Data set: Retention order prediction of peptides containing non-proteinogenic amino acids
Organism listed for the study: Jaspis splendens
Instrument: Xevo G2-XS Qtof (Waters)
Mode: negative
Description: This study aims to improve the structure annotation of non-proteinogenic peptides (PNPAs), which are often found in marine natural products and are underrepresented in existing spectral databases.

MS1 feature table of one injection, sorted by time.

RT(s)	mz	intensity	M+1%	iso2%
306	151.113	2.7e2	-	-
306	116.925	3.6e2	-	-
306	195.107	2.7e2	-	-
306	91.007	2.5e2	-	-
306	116.933	3.9e2	-	-
308	211.102	3.6e2	-	-
308	125.874	2.5e2	-	-
308	207.835	2.9e2	-	-
309	127.870	2.4e2	-	-
309	211.096	2.6e2	-	-
309	116.925	2.7e2	-	-
309	160.842	2.9e2	-	-
311	173.116	3.2e2	-	-
312	201.800	2.7e2	-	-
313	91.002	3.9e2	-	-
314	199.805	6.1e2	-	-
315	185.119	2.4e2	-	-
315	207.832	2.9e2	-	-
316	116.929	5.3e2	-	-
316	125.876	3.0e2	-	-
316	173.115	3.2e2	-	-
317	171.106	2.5e2	-	-
317	197.820	3.1e2	-	-
317	173.120	3.0e2	-	-
318	199.805	6.0e2	-	-
318	116.929	3.6e2	-	-
318	160.843	2.6e2	-	-
319	116.933	3.0e2	-	-
319	173.118	2.9e2	-	-
321	116.930	3.8e2	-	-
321	197.816	3.9e2	-	-
321	116.934	3.0e2	14	-
321	201.113	2.5e2	-	-
322	199.807	5.5e2	-	-
323	173.117	3.4e2	-	-
323	125.871	3.0e2	-	-
323	177.844	2.6e2	-	-
323	239.091	4.9e2	-	-
324	185.119	2.6e2	-	-
324	116.932	4.8e2	-	-
324	162.838	2.4e2	-	-
325	185.123	3.1e2	-	-
325	240.097	3.0e2	-	-
325	116.929	3.9e2	-	-
326	173.118	3.1e2	-	-
326	125.871	2.5e2	-	-
327	83.012	2.8e2	-	-
327	199.804	6.2e2	-	-
327	116.932	6.1e2	-	-
327	116.927	5.1e2	-	-
327	197.820	4.4e2	-	-
328	199.801	4.7e2	-	-
329	173.119	3.4e2	-	-
329	235.930	2.7e2	-	-
329	195.104	2.5e2	-	-
329	160.843	2.8e2	-	-
329	199.805	6.2e2	-	-
330	195.108	3.4e2	-	-
330	205.842	2.7e2	-	-
330	171.104	2.8e2	-	-
331	199.807	5.4e2	-	-
331	187.135	4.1e2	-	-
331	125.871	2.9e2	-	-
331	257.822	3.3e2	-	-
331	173.118	3.1e2	-	-
331	125.875	2.6e2	-	-
332	199.803	4.9e2	-	-
333	116.927	4.0e2	-	-
333	207.835	2.4e2	-	-
334	125.873	3.1e2	-	-
335	160.847	2.8e2	-	-
336	201.804	2.7e2	-	-
336	125.873	2.5e2	-	-
336	145.934	2.8e2	-	-
336	199.802	5.3e2	-	-
336	173.119	5.1e2	-	-
337	185.118	4.0e2	-	-
337	173.121	4.0e2	-	-
337	228.163	3.3e2	-	-
337	173.114	2.8e2	-	-
338	199.804	5.8e2	-	-
338	211.097	3.8e2	-	-
338	116.927	5.7e2	-	-
340	116.931	3.9e2	10	-
340	125.874	2.8e2	-	-
340	185.119	2.8e2	-	-
340	199.807	5.5e2	-	-
341	173.122	5.3e2	-	-
341	199.134	2.7e2	-	-
341	199.804	5.8e2	-	-
341	211.102	3.7e2	16	-
341	178.984	3.2e2	-	-
342	211.110	2.7e2	-	-
342	199.140	2.6e2	-	-
343	177.846	2.9e2	-	-
343	201.797	2.6e2	-	-
343	167.113	3.2e2	-	-
345	91.002	2.6e2	-	-
345	776.331	2.5e2	-	-
345	812.340	2.6e2	-	-
345	173.113	2.6e2	-	-
345	116.929	5.9e2	-	-
345	125.877	2.6e2	-	-
345	201.802	3.0e2	-	-
346	811.338	4.6e2	-	-
346	179.843	3.0e2	-	-
346	811.324	2.5e2	-	-
346	187.135	2.4e2	-	-
347	811.339	2.6e2	-	-
347	776.362	3.5e2	-	-
347	185.117	2.8e2	-	-
347	212.099	2.5e2	-	-
347	775.385	2.9e2	-	-
348	775.359	3.1e2	-	-
348	776.348	2.4e2	-	-
348	116.928	6.1e2	-	-
349	212.100	4.9e2	-	-
349	760.385	3.4e2	-	-
349	173.121	6.1e2	9	-
349	212.104	5.6e2	-	-
349	168.113	2.4e2	-	-
350	199.807	4.7e2	-	-
350	239.097	4.0e2	-	-
350	187.135	2.5e2	-	-
351	212.107	4.7e2	-	-
351	173.117	4.3e2	-	-
351	760.358	4.8e2	-	-
351	195.818	5.5e2	-	-
351	207.838	3.0e2	-	-
352	177.843	2.6e2	-	-
352	125.873	2.6e2	-	-
352	187.135	3.1e2	-	-
352	760.343	3.4e2	-	-
353	116.928	6.3e2	-	-
353	185.117	2.4e2	-	-
353	760.356	3.8e2	-	-
354	100.938	2.7e2	-	-
355	187.131	3.7e2	-	-
355	185.120	2.7e2	-	-
355	116.929	4.8e2	-	-
355	207.833	3.3e2	-	-
355	199.132	3.5e2	-	-
357	187.135	3.3e2	-	-
357	102.951	2.5e2	-	-
359	116.928	5.5e2	14	-
359	205.843	3.2e2	-	-
361	125.875	2.4e2	-	-
361	187.136	2.7e2	-	-
362	187.136	2.8e2	-	-
362	199.137	2.7e2	-	-
362	199.803	6.3e2	-	-
363	255.827	2.4e2	-	-
364	145.931	2.7e2	-	-
365	199.803	4.6e2	-	-
366	195.821	2.4e2	-	-
366	171.106	3.4e2	-	-
366	145.930	3.4e2	-	-
366	116.930	5.0e2	-	-
367	116.934	3.9e2	-	-
367	187.133	3.1e2	-	-
368	185.116	2.6e2	-	-
368	199.803	4.8e2	-	-
368	116.931	6.4e2	-	-
369	187.131	3.3e2	-	-
369	127.113	3.2e2	-	-
369	255.829	2.4e2	-	-
370	342.172	3.0e2	-	-
370	342.162	2.4e2	-	-
370	242.182	5.2e2	-	-
371	201.151	2.6e2	-	-
371	197.820	2.5e2	-	-
371	199.802	4.5e2	-	-
371	187.134	4.5e2	-	-
372	199.804	5.2e2	-	-
372	199.136	2.7e2	-	-
373	177.851	4.0e2	-	-
373	195.804	4.0e2	-	-
373	185.115	2.7e2	-	-
374	91.005	2.7e2	-	-
376	125.873	2.5e2	-	-
377	116.928	6.4e2	-	-
378	187.134	5.1e2	-	-
379	125.874	2.5e2	-	-
379	116.928	5.2e2	-	-
380	199.815	2.6e2	-	-
380	213.146	2.9e2	-	-
381	116.931	3.8e2	-	-
381	199.803	5.9e2	-	-
381	195.822	3.7e2	-	-
382	187.132	3.2e2	-	-
382	100.933	2.7e2	-	-
382	116.929	5.9e2	-	-
383	199.802	3.9e2	-	-
383	199.134	2.5e2	-	-
383	199.811	2.8e2	-	-
383	201.802	2.7e2	-	-
384	117.932	2.9e2	-	-
384	160.842	2.6e2	-	-
384	185.120	3.2e2	-	-
384	187.133	5.4e2	-	-
385	177.843	2.9e2	-	-
385	162.843	2.8e2	-	-
386	187.137	5.6e2	22	-
386	195.806	4.2e2	-	-
388	177.844	2.9e2	-	-
388	185.118	2.6e2	-	-
389	187.133	4.1e2	-	-
389	207.835	2.5e2	-	-
390	205.842	2.6e2	-	-
390	125.874	4.0e2	-	-
390	185.115	2.6e2	-	-
391	199.808	5.7e2	-	-
391	199.802	5.5e2	-	-
392	187.137	5.0e2	-	-
392	760.350	4.5e2	-	-
392	185.120	3.1e2	-	-
392	795.334	3.7e2	-	-
393	805.383	2.5e2	-	-
393	187.132	3.4e2	-	-
393	795.327	2.6e2	-	-
394	177.844	2.7e2	-	-
395	743.359	4.5e2	53	-
395	116.926	5.8e2	-	-
395	797.332	3.0e2	70	-
395	425.111	2.9e2	-	-
395	795.327	4.3e2	65	-
395	91.003	2.5e2	-	-
395	798.328	2.5e2	-	-
396	805.363	2.8e2	46	-
396	796.340	3.6e2	-	-
396	116.935	3.4e2	-	-
396	187.132	3.0e2	-	-
396	177.842	2.8e2	-	-
396	199.137	2.5e2	-	-
397	146.941	2.8e2	-	-
397	187.137	2.6e2	-	-
397	195.820	3.9e2	-	-
397	795.343	2.7e2	-	-
397	789.363	2.7e2	-	-
398	116.925	5.0e2	-	-
398	743.346	3.4e2	-	-
398	185.119	2.5e2	-	-
399	743.380	5.5e2	-	-
399	199.805	6.3e2	-	-
401	116.925	5.1e2	-	-
401	199.132	2.5e2	-	-
401	201.155	2.8e2	-	-
401	187.145	2.4e2	-	-
402	185.118	3.1e2	-	-
402	187.134	5.7e2	-	-
403	160.839	2.7e2	-	-
403	201.150	2.7e2	-	-
403	199.805	6.1e2	-	-
405	187.134	2.9e2	-	-
405	100.936	2.4e2	-	-
405	199.803	6.3e2	-	-
407	199.811	4.1e2	-	-
408	201.149	3.5e2	-	-
408	213.155	3.8e2	-	-
409	199.130	2.5e2	-	-
409	199.800	2.7e2	-	-
410	257.821	2.7e2	-	-
410	205.841	2.8e2	-	-
410	215.164	2.6e2	-	-
410	201.151	2.5e2	-	-
410	213.152	3.5e2	-	-
411	199.803	6.0e2	-	-
411	116.933	3.9e2	-	-
413	199.134	2.7e2	-	-
414	201.805	2.9e2	-	-
414	197.821	2.7e2	-	-
414	199.804	6.1e2	-	-
414	213.150	2.8e2	-	-
415	201.146	2.9e2	-	-
416	213.149	3.4e2	18	-
416	185.123	2.8e2	-	-
417	201.149	3.7e2	-	-
417	201.154	3.1e2	-	-
418	199.135	3.2e2	-	-
419	201.153	3.8e2	-	-
419	185.121	2.6e2	-	-
419	116.933	6.2e2	-	-
419	213.148	3.0e2	-	-
419	116.926	4.6e2	-	-
421	116.933	4.8e2	-	-
422	215.163	2.5e2	-	-
423	201.150	3.0e2	-	-
423	295.153	2.6e2	-	-
424	195.821	3.6e2	-	-
424	205.842	2.5e2	-	-
424	325.187	2.5e2	-	-
424	201.150	5.1e2	-	-
424	193.814	2.4e2	-	-
425	199.802	4.3e2	-	-
425	325.185	2.5e2	-	-
425	739.234	2.4e2	-	-
426	199.811	3.1e2	-	-
426	295.159	2.8e2	-	-
427	199.133	2.8e2	-	-
427	195.807	6.0e2	-	-
428	155.142	2.9e2	-	-
428	201.146	3.3e2	-	-
428	199.805	5.6e2	-	-
429	100.932	2.5e2	-	-
430	215.162	3.6e2	-	-
430	739.232	2.7e2	-	-
430	199.135	2.7e2	-	-
431	199.139	2.5e2	-	-
432	125.879	2.5e2	-	-
432	213.155	2.7e2	-	-
432	199.804	5.4e2	-	-
432	199.814	2.6e2	-	-
433	201.147	2.8e2	-	-
433	215.168	3.3e2	-	-
433	213.152	2.6e2	-	-
434	197.804	5.8e2	-	-
434	199.807	5.3e2	-	-
435	265.153	2.7e2	-	-
435	243.160	2.4e2	-	-
435	199.811	2.6e2	-	-
436	195.820	3.4e2	-	-
436	341.173	2.5e2	-	-
436	213.150	2.4e2	-	-
438	215.168	3.4e2	-	-
439	199.805	6.0e2	-	-
439	227.163	2.7e2	-	-
439	341.162	2.8e2	-	-
440	201.148	2.7e2	-	-
440	199.810	3.8e2	-	-
441	227.170	2.5e2	-	-
441	100.933	2.7e2	-	-
441	341.164	3.8e2	-	-
441	199.132	2.4e2	-	-
441	155.144	3.1e2	-	-
442	739.224	3.9e2	-	-
442	740.236	2.9e2	-	-
443	141.129	2.4e2	-	-
443	740.253	4.8e2	-	-
443	201.150	4.2e2	-	-
443	742.234	3.0e2	-	-
444	178.840	3.4e2	-	-
444	215.165	3.3e2	-	-
444	199.808	5.2e2	-	-
444	740.235	3.0e2	-	-
444	325.180	2.5e2	-	-
445	215.163	3.6e2	-	-
446	213.154	2.7e2	-	-
446	201.150	3.1e2	-	-
446	215.174	3.0e2	-	-
447	325.183	2.6e2	-	-
447	742.240	4.7e2	-	-
447	295.153	2.9e2	-	-
447	215.168	2.8e2	-	-
447	199.129	2.6e2	-	-
447	740.233	2.8e2	-	-
447	117.932	2.6e2	-	-
448	721.214	2.6e2	-	-
448	117.927	2.5e2	-	-
448	723.237	3.3e2	-	-
448	213.146	3.4e2	-	-
448	777.210	2.7e2	-	-
448	742.232	5.0e2	29	-
449	201.152	3.0e2	-	-
449	775.215	2.6e2	-	-
449	116.933	5.6e2	-	-
449	295.155	4.0e2	-	-
449	723.225	2.5e2	-	-
449	100.934	2.5e2	-	-
449	117.934	3.7e2	-	-
450	742.245	4.6e2	19	-
450	199.132	3.0e2	-	-
450	325.181	2.4e2	-	-
450	741.222	4.1e2	-	-
450	199.802	3.7e2	-	-
450	739.252	5.0e2	-	-
451	325.187	4.8e2	-	-
451	195.817	4.3e2	-	-
452	116.925	5.3e2	-	-
452	295.157	3.0e2	-	-
452	100.931	3.5e2	-	-
452	296.160	2.5e2	-	-
454	295.154	3.3e2	-	-
454	215.166	4.2e2	-	-
455	325.193	2.6e2	-	-
455	723.216	3.6e2	-	-
456	325.183	3.6e2	-	-
456	219.842	3.2e2	-	-
457	293.172	6.4e2	-	-
457	293.187	3.5e2	-	-
458	723.242	2.6e2	-	-
458	199.805	5.3e2	-	-
458	100.932	4.0e2	-	-
458	723.258	2.9e2	-	-
458	201.150	2.4e2	-	-
460	236.104	2.5e2	-	-
460	725.247	4.4e2	-	-
460	199.808	5.1e2	-	-
460	294.179	3.2e2	-	-
460	325.183	2.4e2	-	-
460	725.231	3.1e2	-	-
